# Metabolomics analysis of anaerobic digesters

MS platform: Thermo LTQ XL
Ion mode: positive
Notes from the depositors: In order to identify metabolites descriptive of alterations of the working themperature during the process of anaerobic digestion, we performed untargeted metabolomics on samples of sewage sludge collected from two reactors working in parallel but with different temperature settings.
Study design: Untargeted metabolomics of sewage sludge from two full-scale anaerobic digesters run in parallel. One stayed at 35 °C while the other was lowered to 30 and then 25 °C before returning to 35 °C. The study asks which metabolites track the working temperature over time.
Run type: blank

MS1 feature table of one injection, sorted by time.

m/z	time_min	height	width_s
256.950	17.93	8.4e3	7
158.983	17.95	1.8e4	5
325.073	17.95	1.6e4	25
267.171	17.95	1.3e4	13
155.154	17.95	1.2e4	64
81.044	17.95	1.0e4	7
202.019	17.96	9.2e3	33
435.251	17.98	2.0e4	11
256.939	17.98	1.4e4	29
391.284	17.98	1.4e4	28
568.332	17.98	1.2e4	25
199.001	17.98	9.3e3	11
200.032	17.98	7.5e3	5
165.109	17.99	1.8e5	21
136.940	17.99	1.3e5	38
411.322	17.99	8.9e3	6
150.094	18.01	1.5e4	9
98.975	18.02	1.6e4	11
218.974	18.02	8.1e3	13
83.060	18.02	7.9e3	6
157.997	18.02	6.1e3	19
107.055	18.02	6.0e3	14
419.276	18.04	1.2e4	11
204.141	18.04	8.6e3	15
158.001	18.04	7.3e3	7
302.305	18.04	7.0e3	20
201.020	18.04	6.5e3	6
166.112	18.05	1.3e4	8
242.087	18.05	8.7e3	9
158.980	18.07	5.4e3	6
277.477	18.08	1.4e4	17
255.989	18.08	1.3e4	35
167.964	18.08	1.2e4	21
572.941	18.08	8.9e3	6
612.358	18.08	6.4e3	8
503.377	18.10	7.8e3	11
164.106	18.11	5.8e4	14
112.895	18.11	3.3e4	38
158.985	18.11	1.1e4	17
200.042	18.11	1.0e4	29
193.143	18.11	9.9e3	33
164.095	18.11	8.4e3	6
356.472	18.11	8.2e3	12
378.321	18.11	6.9e3	7
165.115	18.13	1.0e4	10
77.004	18.13	5.2e3	4
199.180	18.16	1.1e4	21
164.080	18.16	7.9e3	7
165.109	18.17	1.9e5	8
200.018	18.17	2.1e4	26
200.027	18.17	2.0e4	5
164.119	18.17	1.1e4	15
358.012	18.17	1.1e4	10
474.975	18.17	1.0e4	21
256.939	18.19	7.4e3	12
118.086	18.20	1.8e4	4
194.620	18.20	6.7e3	13
153.090	18.22	1.4e4	20
398.002	18.22	7.6e3	7
251.185	18.22	7.0e3	5
183.061	18.22	6.6e3	11
546.399	18.23	2.2e4	13
326.068	18.23	1.5e4	21
139.991	18.23	9.3e3	52
165.109	18.25	2.0e5	4
177.006	18.25	7.6e3	7
167.110	18.25	7.1e3	9
124.086	18.25	6.7e3	13
130.158	18.26	7.2e4	108
77.071	18.26	2.2e4	15
325.073	18.26	1.2e4	13
197.955	18.26	1.0e4	11
158.987	18.26	7.5e3	18
191.022	18.26	7.4e3	12
296.927	18.26	5.4e3	7
268.103	18.28	1.4e4	28
164.098	18.28	7.2e3	9
268.097	18.29	2.0e4	12
104.107	18.29	1.2e4	8
338.967	18.31	1.4e4	33
286.121	18.31	1.4e4	28
206.992	18.31	1.1e4	18
524.305	18.31	9.3e3	22
81.988	18.32	3.0e4	8
166.114	18.32	1.2e4	46
317.988	18.32	9.5e3	5
158.001	18.32	6.9e3	7
64.015	18.34	1.8e5	72
242.087	18.34	8.0e3	11
377.006	18.34	7.5e3	15
168.122	18.35	8.8e3	5
164.124	18.35	8.2e3	23
146.099	18.35	6.1e3	12
165.109	18.37	1.8e5	11
158.996	18.37	1.5e5	39
243.287	18.37	9.8e3	33
151.096	18.38	1.1e4	18
406.202	18.38	6.7e3	5
200.027	18.39	1.5e4	22
114.091	18.39	9.9e3	17
